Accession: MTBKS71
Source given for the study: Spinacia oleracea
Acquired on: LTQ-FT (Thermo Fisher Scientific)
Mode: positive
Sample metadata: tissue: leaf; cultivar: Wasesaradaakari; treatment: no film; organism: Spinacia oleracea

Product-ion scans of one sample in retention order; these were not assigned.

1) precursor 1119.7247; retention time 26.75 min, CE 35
582.3611[0.47]
615.1744[0.15]
674.4230[0.20]
883.0009[0.39]
896.4340[0.25]
936.0977[0.46]
941.7120[0.56]
991.1136[0.38]
1033.1721[0.52]
1052.7200[0.59]
1053.4926[0.91]
1069.1913[0.71]
1075.1042[1.00]

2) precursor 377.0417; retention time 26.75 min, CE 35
307.9320[0.49]
309.0195[1.00]

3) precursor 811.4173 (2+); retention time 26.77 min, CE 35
308.2980[0.04]
439.1722[0.03]
666.1122[0.27]
666.9810[0.06]
679.8041[0.54]
680.4531[0.54]
681.4576[0.04]
713.9415[0.04]
722.6038[0.23]
723.4365[0.07]
727.6487[0.07]
736.3117[0.53]
737.0342[1.00]
780.2545[0.04]
788.0535[0.23]
788.9521[0.06]
793.0876[0.08]
793.8964[0.04]
994.3948[0.06]
995.3786[0.03]
1065.3459[0.10]
1066.3843[0.09]
1164.4515[0.27]
1165.4628[0.21]
1166.4993[0.06]
1221.4906[0.13]
1222.4712[0.10]
1223.5120[0.03]

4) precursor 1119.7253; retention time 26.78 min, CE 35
394.4053[0.70]
617.3849[0.16]
676.1912[0.34]
691.0196[0.14]
764.3871[0.16]
843.2123[0.21]
943.3568[0.17]
985.5684[0.12]
1053.1068[1.00]
1087.3728[0.48]

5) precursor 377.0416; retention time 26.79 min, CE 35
307.9505[0.88]
308.9525[1.00]

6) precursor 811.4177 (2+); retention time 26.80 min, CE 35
308.1263[0.06]
538.1212[0.03]
657.4485[0.04]
666.0451[0.34]
666.8157[0.06]
671.2475[0.03]
680.0242[1.00]
681.0617[0.20]
722.2878[0.13]
722.9970[0.16]
727.6349[0.13]
728.5576[0.03]
736.2310[0.70]
736.9454[0.92]
787.8303[0.11]
788.4694[0.13]
793.1277[0.10]
793.8831[0.10]
994.3069[0.05]
995.4277[0.04]
1065.3992[0.11]
1066.3766[0.08]
1164.5560[0.29]
1165.4871[0.19]
1166.3762[0.07]
1221.4600[0.14]
1222.4282[0.12]
1223.4978[0.05]

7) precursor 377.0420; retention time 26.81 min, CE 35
308.0141[0.87]
308.9600[1.00]

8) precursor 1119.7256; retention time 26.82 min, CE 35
362.3171[1.00]
784.3896[0.45]
806.0989[0.39]
938.8060[0.33]
1087.3618[0.54]

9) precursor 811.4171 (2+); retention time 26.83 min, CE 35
666.0880[0.16]
666.9629[0.04]
671.4323[0.03]
679.7307[0.39]
680.4796[0.39]
722.6028[0.16]
723.4882[0.04]
727.6883[0.07]
736.5366[1.00]
737.3986[0.14]
787.8712[0.09]
788.6265[0.10]
793.0844[0.07]
793.9550[0.03]
994.3275[0.05]
995.3672[0.03]
1065.3872[0.09]
1066.4254[0.06]
1164.4841[0.19]
1165.4525[0.13]
1166.4761[0.04]
1221.5281[0.09]
1222.5095[0.07]

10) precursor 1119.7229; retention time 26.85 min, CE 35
559.3439[0.98]
589.1234[0.19]
665.2492[0.32]
798.2888[0.31]
1019.3191[0.58]
1020.4960[0.50]
1046.9926[0.46]
1100.8743[1.00]
1102.1356[0.60]

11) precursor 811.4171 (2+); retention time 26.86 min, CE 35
665.8090[0.12]
666.5006[0.20]
671.5485[0.04]
680.0516[0.71]
681.0133[0.11]
722.3525[0.10]
723.0012[0.16]
728.5736[0.04]
736.5670[1.00]
737.4164[0.26]
780.2822[0.03]
788.1152[0.15]
788.9495[0.06]
792.9218[0.04]
793.5606[0.09]
994.3677[0.05]
1065.3652[0.09]
1066.4971[0.07]
1164.4323[0.18]
1165.4526[0.15]
1166.5570[0.04]
1221.5179[0.10]
1222.5122[0.09]

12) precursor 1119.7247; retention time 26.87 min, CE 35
617.4777[0.37]
896.5226[1.00]
917.2311[0.76]
922.5736[0.84]
1071.3290[0.52]
1098.2491[0.31]

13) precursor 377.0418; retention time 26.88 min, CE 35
307.9598[0.63]
308.9307[1.00]

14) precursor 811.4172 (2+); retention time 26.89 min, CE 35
308.1737[0.04]
666.0706[0.25]
666.9317[0.04]
671.3115[0.03]
680.0375[0.68]
680.9502[0.16]
722.6619[0.18]
723.4730[0.06]
727.9313[0.09]
736.5702[1.00]
737.4408[0.18]
787.7863[0.08]
788.4939[0.13]
793.2265[0.06]
793.9697[0.06]
994.2756[0.04]
995.3484[0.04]
1065.3823[0.10]
1066.3984[0.06]
1164.4657[0.21]
1165.4927[0.15]
1166.4918[0.04]
1221.5507[0.11]
1222.5278[0.10]
1223.5033[0.04]

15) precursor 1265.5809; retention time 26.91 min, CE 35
667.5645[0.26]
959.9485[0.48]
982.8033[1.00]
1001.3964[0.47]
1238.4237[0.80]

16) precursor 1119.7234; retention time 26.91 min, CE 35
597.4558[0.14]
616.0233[0.10]
631.0260[0.07]
985.4296[0.21]
1077.5618[1.00]
1079.1168[0.25]
1087.6431[0.22]
1101.3529[0.09]

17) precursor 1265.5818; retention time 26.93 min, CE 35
667.2305[0.40]
1247.4113[1.00]

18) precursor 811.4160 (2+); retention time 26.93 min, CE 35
308.1618[0.03]
666.0434[0.22]
666.9680[0.04]
680.0952[0.62]
680.9759[0.13]
722.6451[0.17]
723.5088[0.05]
728.0915[0.07]
736.6059[1.00]
737.4460[0.18]
788.1942[0.14]
793.0317[0.06]
793.9285[0.05]
994.5073[0.03]
995.3899[0.03]
1065.4165[0.07]
1066.3843[0.06]
1164.4906[0.15]
1165.5020[0.13]
1166.4822[0.04]
1221.4613[0.08]
1222.5092[0.09]

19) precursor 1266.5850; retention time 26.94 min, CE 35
534.3640[0.40]
542.2403[0.26]
630.8942[1.00]
689.2641[0.25]
811.2298[0.45]
812.2499[0.36]
908.2290[0.51]
986.3989[0.64]
1096.5488[0.21]
1104.7416[0.31]
1223.6719[0.18]
1229.1304[0.39]

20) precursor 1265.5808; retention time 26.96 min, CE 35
1006.4769[1.00]

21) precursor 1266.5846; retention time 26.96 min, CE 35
439.4852[0.29]
654.3040[0.44]
815.0251[0.17]
866.3235[1.00]
970.3005[0.11]
1175.6296[0.69]
1177.0907[0.98]
1189.1338[0.10]

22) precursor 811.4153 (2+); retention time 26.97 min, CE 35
308.3330[0.03]
665.9854[0.25]
666.8687[0.05]
671.0414[0.03]
680.0269[0.68]
680.8754[0.09]
722.5668[0.19]
723.4662[0.04]
727.6135[0.06]
728.6161[0.04]
736.5345[1.00]
737.5040[0.16]
787.7615[0.09]
788.4984[0.13]
793.1270[0.08]
793.8961[0.04]
994.3544[0.04]
995.3832[0.03]
1065.4114[0.09]
1066.4055[0.07]
1164.4441[0.23]
1165.4586[0.15]
1166.5103[0.05]
1221.5001[0.12]
1222.5620[0.06]
1223.5271[0.04]

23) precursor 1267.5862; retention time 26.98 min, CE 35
559.8268[0.19]
644.0035[1.00]
725.2839[0.25]
839.6586[0.15]
1006.7158[0.15]
1104.1948[0.14]
1105.3455[0.36]

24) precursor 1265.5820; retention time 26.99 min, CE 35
669.6659[1.00]

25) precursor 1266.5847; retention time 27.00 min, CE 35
744.2139[0.84]
1006.4104[1.00]

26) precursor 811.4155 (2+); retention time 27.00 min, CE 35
308.2545[0.03]
665.8270[0.14]
666.5670[0.12]
680.0272[0.73]
680.9776[0.11]
722.2855[0.08]
722.9857[0.10]
727.5696[0.05]
736.5593[1.00]
737.4589[0.16]
788.0256[0.17]
788.9308[0.04]
793.0757[0.09]
994.4605[0.05]
1065.4622[0.10]
1066.5104[0.05]
1164.4824[0.24]
1165.4849[0.14]
1166.4729[0.04]
1221.4591[0.13]
1222.4810[0.09]

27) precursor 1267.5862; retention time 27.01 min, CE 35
785.0670[0.43]
1069.4059[0.41]
1105.3550[0.29]
1242.8855[1.00]

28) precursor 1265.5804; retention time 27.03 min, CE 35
990.3075[1.00]

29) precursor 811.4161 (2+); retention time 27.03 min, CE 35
308.1637[0.04]
666.0882[0.25]
671.1282[0.04]
680.0411[0.77]
680.9818[0.13]
722.6132[0.18]
723.5245[0.04]
727.5974[0.07]
728.3729[0.04]
736.5601[1.00]
737.4420[0.16]
788.1182[0.15]
788.8865[0.03]
793.1641[0.09]
994.2977[0.04]
995.3564[0.04]
1065.3536[0.08]
1066.4241[0.08]
1164.4692[0.21]
1165.5620[0.16]
1166.5261[0.04]
1221.4717[0.11]
1222.4812[0.09]

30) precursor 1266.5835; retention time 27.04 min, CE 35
728.1060[0.16]
1130.4762[1.00]
1143.5181[0.19]
1156.3451[0.75]

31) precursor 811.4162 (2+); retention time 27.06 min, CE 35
308.1939[0.03]
666.0195[0.18]
666.9522[0.05]
680.0427[0.68]
680.9398[0.16]
722.3051[0.08]
723.0598[0.13]
727.5900[0.05]
736.5583[1.00]
737.4437[0.16]
787.7661[0.07]
788.4597[0.11]
793.1269[0.07]
794.0258[0.05]
994.3701[0.05]
995.2724[0.04]
1065.4124[0.10]
1066.4922[0.06]
1164.4600[0.18]
1165.4780[0.15]
1166.4824[0.04]
1221.4572[0.08]
1222.4927[0.09]

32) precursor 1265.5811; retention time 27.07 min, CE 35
514.1559[0.29]
866.6991[0.18]
1103.1418[0.28]
1212.6979[1.00]

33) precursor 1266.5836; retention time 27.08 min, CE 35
944.8917[1.00]
1040.3091[0.46]
1072.1630[0.46]
1104.4237[0.50]
1228.2281[0.37]

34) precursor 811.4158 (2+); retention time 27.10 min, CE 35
308.1586[0.03]
666.0359[0.23]
666.9349[0.04]
679.7502[0.33]
680.4838[0.38]
722.5527[0.19]
723.3644[0.04]
727.6449[0.07]
736.5341[1.00]
737.4506[0.18]
787.7018[0.08]
788.4600[0.15]
793.0765[0.07]
794.0453[0.04]
994.3965[0.03]
995.4161[0.03]
1065.3308[0.11]
1066.3750[0.06]
1164.4581[0.19]
1165.5039[0.12]
1166.5181[0.04]
1221.4287[0.10]
1222.4425[0.07]

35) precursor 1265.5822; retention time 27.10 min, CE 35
941.4479[1.00]
977.6156[0.78]
1056.4641[0.69]

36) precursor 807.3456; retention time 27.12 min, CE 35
490.1321[0.03]
613.1281[0.43]
645.0700[0.14]
652.1387[0.06]
684.1971[0.05]
775.1208[1.00]

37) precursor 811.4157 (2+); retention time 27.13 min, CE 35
308.2862[0.04]
666.0811[0.24]
666.9332[0.04]
680.0527[0.70]
680.9360[0.09]
722.3251[0.09]
723.0316[0.14]
727.6669[0.06]
736.5780[1.00]
737.4338[0.15]
787.7911[0.09]
788.5132[0.10]
793.1553[0.08]
793.9518[0.04]
994.4240[0.05]
995.4619[0.03]
1065.4026[0.08]
1066.4246[0.05]
1164.4897[0.19]
1165.4575[0.14]
1166.5277[0.03]
1221.4945[0.11]
1222.5371[0.08]

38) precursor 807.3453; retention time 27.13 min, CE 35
490.2953[0.03]
613.1484[0.41]
645.0853[0.13]
652.1363[0.08]
684.1779[0.06]
775.1557[1.00]

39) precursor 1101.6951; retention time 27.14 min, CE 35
339.1505[0.04]
372.1453[0.04]
485.2572[0.23]
486.2770[0.10]
504.3239[0.05]
514.2959[0.03]
598.4768[0.03]
607.2214[0.11]
637.3259[0.04]
647.2114[0.29]
665.2516[1.00]
891.3549[0.07]
892.3840[0.04]
970.4685[0.08]
1043.4695[0.20]
1083.5876[0.26]

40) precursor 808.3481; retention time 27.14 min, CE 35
448.2455[0.04]
490.1651[0.04]
613.1631[0.52]
614.1883[0.36]
645.1481[0.15]
646.2203[0.10]
652.2066[0.09]
653.1998[0.07]
684.1037[0.07]
685.1331[0.05]
775.2032[0.99]
776.1794[1.00]

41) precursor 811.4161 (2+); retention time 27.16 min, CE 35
308.2659[0.03]
665.9798[0.23]
680.0543[0.67]
680.8885[0.14]
722.6184[0.17]
723.4865[0.05]
727.5744[0.05]
728.4158[0.03]
736.5543[1.00]
737.4370[0.16]
787.8389[0.07]
788.4597[0.09]
793.2724[0.05]
793.9382[0.04]
994.4354[0.04]
995.3488[0.03]
1065.3785[0.08]
1066.4218[0.05]
1164.4824[0.21]
1165.5193[0.12]
1166.5176[0.05]
1221.4668[0.12]
1222.4763[0.07]

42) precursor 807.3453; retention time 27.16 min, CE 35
613.1725[0.38]
645.2507[0.11]
652.1138[0.08]
684.1180[0.05]
775.1560[1.00]

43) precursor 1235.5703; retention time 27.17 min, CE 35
1103.4014[1.00]

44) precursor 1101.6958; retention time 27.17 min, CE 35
339.3024[0.03]
357.0644[0.03]
372.2556[0.05]
391.2473[0.03]
485.2566[0.28]
486.2879[0.14]
514.1887[0.03]
607.2211[0.10]
619.3553[0.04]
632.1068[0.03]
647.3085[0.30]
665.1803[1.00]
745.3546[0.03]
834.1597[0.04]
891.3085[0.09]
892.2076[0.06]
970.4012[0.06]
988.3673[0.04]
1043.2448[0.13]
1073.4440[0.05]
1083.3575[0.30]

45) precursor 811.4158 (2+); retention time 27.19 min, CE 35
308.2317[0.03]
665.7616[0.12]
666.3740[0.13]
680.0490[0.65]
680.9025[0.14]
722.3577[0.12]
723.0491[0.10]
727.6816[0.07]
736.5551[1.00]
737.4092[0.20]
788.0585[0.16]
788.9568[0.04]
793.1800[0.09]
794.1396[0.04]
994.3906[0.06]
1065.4204[0.11]
1066.4553[0.05]
1164.4663[0.18]
1165.4636[0.17]
1166.5813[0.05]
1221.5282[0.12]
1222.5354[0.08]
1223.4628[0.04]

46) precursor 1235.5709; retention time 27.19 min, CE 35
666.2961[0.67]
975.3740[0.30]
1203.5912[1.00]

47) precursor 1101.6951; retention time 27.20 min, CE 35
339.1834[0.11]
372.2757[0.04]
391.2149[0.03]
485.2616[0.22]
486.2125[0.18]
504.2659[0.04]
514.2355[0.05]
536.3779[0.04]
607.2035[0.17]
632.0272[0.03]
647.3477[0.35]
665.1698[1.00]
891.2281[0.06]
892.2091[0.07]
970.3497[0.03]
1043.2771[0.16]
1083.5625[0.36]

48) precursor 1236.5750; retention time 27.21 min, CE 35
382.0807[1.00]

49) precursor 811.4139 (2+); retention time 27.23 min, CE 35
666.0670[0.20]
666.9232[0.04]
671.5571[0.03]
679.7194[0.32]
680.4914[0.39]
722.5692[0.14]
727.5992[0.07]
736.5665[1.00]
737.4534[0.15]
787.7685[0.09]
788.5500[0.11]
793.3795[0.06]
794.1220[0.03]
994.2893[0.05]
1065.4171[0.10]
1066.4812[0.05]
1164.4465[0.20]
1165.5056[0.12]
1166.5309[0.05]
1221.5037[0.09]
1222.5002[0.08]

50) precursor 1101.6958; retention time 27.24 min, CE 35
339.0355[0.05]
357.3474[0.05]
372.3026[0.03]
391.3883[0.07]
485.2621[0.25]
486.2710[0.09]
504.2409[0.08]
607.3441[0.15]
619.2789[0.03]
632.3405[0.07]
647.2988[0.45]
665.2138[1.00]
857.4236[0.04]
873.6613[0.05]
891.3145[0.06]
892.5336[0.06]
970.5508[0.06]
988.5325[0.06]
1043.4534[0.13]
1073.4171[0.04]
1083.4917[0.37]

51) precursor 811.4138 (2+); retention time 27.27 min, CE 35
308.3288[0.04]
456.3051[0.04]
665.7801[0.20]
666.5900[0.22]
671.1855[0.04]
679.7427[0.57]
680.4753[0.78]
722.5688[0.26]
723.3483[0.07]
727.6905[0.08]
728.4695[0.04]
736.3360[0.90]
736.9792[1.00]
779.6615[0.04]
788.1282[0.26]
788.9124[0.04]
793.0830[0.12]
793.8439[0.05]
994.3561[0.09]
995.3571[0.05]
1065.4211[0.16]
1066.4302[0.09]
1164.4760[0.32]
1165.4611[0.26]
1166.5007[0.09]
1221.5037[0.18]
1222.5009[0.16]
1223.5339[0.04]
